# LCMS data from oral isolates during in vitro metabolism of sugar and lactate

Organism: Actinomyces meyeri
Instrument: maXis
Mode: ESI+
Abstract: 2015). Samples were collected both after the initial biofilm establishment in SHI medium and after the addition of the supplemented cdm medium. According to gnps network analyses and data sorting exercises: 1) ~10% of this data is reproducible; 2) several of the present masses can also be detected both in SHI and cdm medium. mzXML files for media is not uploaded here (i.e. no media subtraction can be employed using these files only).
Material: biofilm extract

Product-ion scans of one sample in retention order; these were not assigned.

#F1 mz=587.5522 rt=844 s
(587.547 1.00)|(585.468 0.42)|(584.651 0.10)|(584.420 0.23)|(270.968 0.10)|(263.201 0.12)|(250.218 0.10)|(244.982 0.11)|(228.231 0.11)|(221.105 0.12)|(218.938 0.11)|(208.888 0.10)|(176.987 0.13)|(158.966 0.15)

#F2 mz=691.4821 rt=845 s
(691.477 1.00)|(689.611 0.13)|(689.530 0.30)|(689.477 0.28)|(688.617 0.21)|(688.424 0.15)|(520.376 0.16)|(421.903 0.14)|(352.902 0.12)|(226.949 0.14)|(225.108 0.18)|(200.951 0.14)|(150.129 0.18)|(119.086 0.12)

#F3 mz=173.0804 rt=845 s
(173.079 1.00)|(160.098 0.15)|(159.107 0.08)|(159.087 0.08)|(135.103 0.07)

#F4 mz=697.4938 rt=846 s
(666.196 0.55)|(591.906 0.65)|(522.852 0.45)|(469.279 1.00)|(443.268 0.53)|(442.246 0.70)|(441.280 0.44)|(441.245 0.73)|(368.874 0.49)|(341.205 0.45)|(331.225 0.42)|(311.296 0.72)|(195.037 0.47)|(153.008 0.49)

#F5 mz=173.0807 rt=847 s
(173.078 1.00)|(160.099 0.13)|(159.097 0.06)|(158.966 0.06)|(150.977 0.05)|(148.976 0.07)|(135.105 0.07)

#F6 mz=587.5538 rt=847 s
(585.472 0.85)|(585.399 0.29)|(554.372 0.35)|(543.345 0.29)|(519.400 0.28)|(448.935 0.30)|(328.918 0.28)|(302.197 0.30)|(261.181 0.33)|(229.197 0.28)|(221.110 0.35)|(150.127 1.00)|(136.113 0.27)|(90.976 0.32)

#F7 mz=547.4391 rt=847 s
(547.432 1.00)|(545.515 0.20)|(545.415 0.29)|(545.368 0.31)|(488.404 0.14)|(413.917 0.17)|(352.902 0.15)|(311.200 0.20)|(298.346 0.42)|(296.325 0.23)|(285.930 0.17)|(150.127 0.28)|(134.998 0.14)|(100.119 0.14)

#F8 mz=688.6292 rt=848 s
(686.604 0.82)|(686.529 0.91)|(686.161 0.91)|(685.526 0.76)|(551.434 1.00)|(486.128 0.81)|(433.278 0.68)|(396.912 0.67)|(263.038 0.85)|(255.137 0.67)|(217.105 0.67)|(203.152 0.66)|(187.112 0.99)|(158.963 0.74)

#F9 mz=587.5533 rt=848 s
(587.547 1.00)|(585.520 0.11)|(585.466 0.17)|(465.346 0.05)|(449.373 0.05)|(420.176 0.06)|(384.857 0.06)|(362.913 0.05)|(314.998 0.07)|(302.025 0.05)|(294.942 0.05)|(244.976 0.06)|(189.047 0.06)|(153.053 0.07)

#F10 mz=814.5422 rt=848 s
(814.534 0.37)|(812.640 0.12)|(811.607 0.15)|(668.484 0.12)|(649.733 0.11)|(545.518 0.11)|(474.956 0.12)|(336.929 0.11)|(270.983 0.12)|(263.040 0.13)|(243.962 0.12)|(226.953 0.17)|(184.074 0.14)|(150.127 1.00)

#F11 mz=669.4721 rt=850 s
(669.462 1.00)|(667.531 0.19)|(649.628 0.47)|(648.620 0.21)|(630.444 0.14)|(534.980 0.17)|(398.992 0.17)|(331.015 0.20)|(264.270 0.17)|(252.265 0.18)|(226.947 0.14)|(150.127 0.17)|(136.112 0.16)|(135.002 0.15)

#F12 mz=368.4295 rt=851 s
(366.131 0.43)|(343.241 0.70)|(328.233 0.90)|(327.230 1.00)|(301.281 0.79)|(253.880 0.69)|(212.171 0.64)|(161.129 0.90)|(158.961 0.56)|(129.984 0.80)|(107.968 0.80)

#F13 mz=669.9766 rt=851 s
(668.469 0.89)|(667.825 0.72)|(667.459 1.00)|(649.636 0.66)|(648.625 0.72)|(511.416 0.69)|(469.925 0.84)|(450.965 0.65)|(404.905 0.69)|(311.302 0.80)|(265.265 0.65)|(264.264 0.90)|(252.259 0.68)|(150.135 0.93)

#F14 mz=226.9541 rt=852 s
(225.150 0.69)|(211.122 0.80)|(208.163 0.87)|(201.996 0.74)|(166.062 0.56)|(158.963 1.00)|(145.952 0.51)|(142.160 0.71)|(142.060 0.54)|(138.974 0.86)|(128.956 0.51)|(111.115 0.83)|(111.083 0.71)|(109.102 0.80)

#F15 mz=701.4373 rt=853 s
(701.427 1.00)|(699.606 0.08)|(698.960 0.07)|(669.470 0.07)|(633.503 0.06)|(594.474 0.06)|(563.535 0.17)|(428.329 0.07)|(350.312 0.06)|(335.217 0.06)|(226.948 0.14)|(195.038 0.07)|(184.079 0.06)|(158.962 0.13)

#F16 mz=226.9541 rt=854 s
(225.207 0.21)|(182.080 0.32)|(173.119 0.27)|(171.093 0.23)|(167.143 0.69)|(158.964 1.00)|(128.143 0.17)|(126.086 0.32)

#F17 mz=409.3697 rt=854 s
(409.364 1.00)|(407.332 0.03)|(407.283 0.04)|(407.159 0.04)|(399.433 0.03)|(271.236 0.03)|(270.982 0.07)|(232.013 0.04)|(231.983 0.03)|(231.035 0.03)|(216.925 0.03)|(184.078 0.05)|(150.129 0.05)|(135.000 0.10)

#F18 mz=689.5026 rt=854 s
(687.522 0.56)|(687.484 0.48)|(686.543 0.65)|(686.434 0.66)|(495.404 0.49)|(492.962 0.56)|(489.352 0.90)|(433.253 1.00)|(385.040 0.48)|(223.130 0.78)|(207.137 0.48)|(195.102 0.79)|(158.969 0.54)|(155.109 0.47)

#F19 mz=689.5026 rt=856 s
(689.494 1.00)|(686.541 0.21)|(591.179 0.16)|(571.444 0.13)|(352.900 0.20)|(319.209 0.12)|(270.976 0.23)|(226.952 0.12)|(218.918 0.15)|(195.048 0.12)|(193.204 0.12)|(150.126 0.12)|(123.118 0.14)|(95.084 0.13)

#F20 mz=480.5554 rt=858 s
(478.505 0.66)|(477.361 0.75)|(375.177 0.71)|(364.879 0.72)|(347.005 0.65)|(343.931 0.82)|(325.021 0.77)|(270.313 0.69)|(256.302 0.68)|(244.092 0.74)|(243.278 0.80)|(228.267 1.00)|(217.098 0.68)|(216.919 0.78)

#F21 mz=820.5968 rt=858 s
(820.590 1.00)|(818.616 0.17)|(816.661 0.18)|(816.588 0.12)|(754.541 0.29)|(753.545 0.46)|(688.606 0.12)|(630.864 0.12)|(564.339 0.18)|(538.328 0.23)|(429.025 0.12)|(377.265 0.12)|(275.019 0.14)|(204.092 0.14)

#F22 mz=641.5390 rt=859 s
(641.532 1.00)|(639.476 0.17)|(639.418 0.17)|(611.402 0.16)|(574.508 0.16)|(475.210 0.16)|(473.201 0.28)|(370.393 0.16)|(359.214 0.23)|(356.196 0.16)|(338.204 0.17)|(311.288 0.27)|(283.261 0.17)|(233.154 0.16)

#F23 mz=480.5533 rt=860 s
(478.332 0.69)|(472.106 0.63)|(443.348 0.60)|(439.139 0.67)|(436.960 0.57)|(424.352 1.00)|(416.984 0.58)|(410.967 0.57)|(285.910 0.84)|(256.302 0.63)|(242.283 0.85)|(231.057 0.91)|(228.276 0.93)|(206.873 0.69)

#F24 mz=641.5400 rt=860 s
(641.534 1.00)|(639.528 0.12)|(639.493 0.12)|(639.412 0.15)|(508.419 0.11)|(473.205 0.22)|(441.220 0.12)|(431.164 0.11)|(355.196 0.13)|(311.302 0.22)|(226.950 0.16)|(218.105 0.11)|(158.967 0.12)|(150.123 0.12)

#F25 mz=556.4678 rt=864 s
(556.463 1.00)|(554.400 0.10)|(553.639 0.08)|(552.654 0.06)|(460.473 0.07)|(352.896 0.12)|(298.267 0.07)|(270.984 0.07)|(243.937 0.07)|(242.937 0.07)|(226.951 0.11)|(216.922 0.08)|(190.072 0.06)|(135.004 0.06)

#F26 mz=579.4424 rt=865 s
(579.441 1.00)|(576.428 0.08)|(564.563 0.08)|(375.039 0.10)|(331.236 0.11)|(327.325 0.11)|(304.215 0.11)|(299.350 0.09)|(270.980 0.09)|(264.132 0.10)|(218.958 0.09)|(211.097 0.10)|(184.897 0.12)|(129.989 0.09)

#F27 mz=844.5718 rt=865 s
(779.560 0.08)|(711.499 0.07)|(349.218 0.08)|(299.144 0.07)|(263.037 0.07)|(259.088 0.07)|(226.953 0.15)|(190.072 0.07)|(173.080 0.07)|(152.133 0.07)|(151.129 0.09)|(150.128 1.00)|(135.004 0.14)|(134.097 0.07)

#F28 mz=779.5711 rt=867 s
(779.560 1.00)|(677.451 0.16)|(523.326 0.23)|(523.320 0.16)|(497.313 0.19)|(437.113 0.12)|(403.289 0.16)|(336.927 0.12)|(294.959 0.12)|(271.220 0.12)|(233.091 0.12)|(226.951 0.21)|(184.075 0.24)|(150.128 0.18)

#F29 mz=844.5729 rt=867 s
(844.565 0.15)|(780.569 0.13)|(779.561 0.38)|(775.543 0.12)|(774.613 0.11)|(712.521 0.11)|(610.890 0.11)|(430.907 0.12)|(362.926 0.14)|(284.123 0.13)|(226.955 0.21)|(200.945 0.11)|(195.037 0.17)|(150.128 1.00)

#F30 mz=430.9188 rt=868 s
(429.321 0.16)|(428.366 0.07)|(428.201 0.09)|(426.058 0.06)|(385.219 0.08)|(383.148 0.07)|(365.035 0.09)|(362.927 0.09)|(362.177 0.07)|(282.080 0.10)|(228.953 0.10)|(226.953 1.00)|(206.933 0.06)|(158.964 0.38)

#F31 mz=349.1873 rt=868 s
(349.182 1.00)|(347.179 0.07)|(347.086 0.07)|(346.345 0.04)|(345.715 0.03)|(279.093 0.05)|(197.980 0.06)|(165.142 0.04)|(164.141 0.09)|(150.130 0.14)

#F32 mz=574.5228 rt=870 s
(574.521 1.00)|(572.544 0.09)|(571.383 0.09)|(505.878 0.09)|(438.885 0.09)|(369.877 0.09)|(326.368 0.09)|(324.899 0.09)|(307.204 0.09)|(270.244 0.11)|(265.963 0.10)|(243.946 0.10)|(226.946 0.15)|(150.129 0.12)

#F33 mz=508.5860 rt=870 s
(508.579 1.00)|(506.370 0.07)|(485.502 0.08)|(397.225 0.06)|(339.128 0.09)|(336.929 0.07)|(304.972 0.08)|(303.039 0.07)|(284.348 0.08)|(270.978 0.07)|(217.101 0.06)|(158.966 0.07)|(133.927 0.06)|(107.966 0.07)

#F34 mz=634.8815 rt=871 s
(551.430 0.13)|(551.014 0.13)|(498.899 0.25)|(495.445 0.27)|(430.917 0.45)|(423.881 0.12)|(363.927 0.17)|(362.930 0.60)|(311.302 0.12)|(294.944 0.17)|(226.954 1.00)|(200.956 0.28)|(158.966 0.36)|(150.126 0.15)
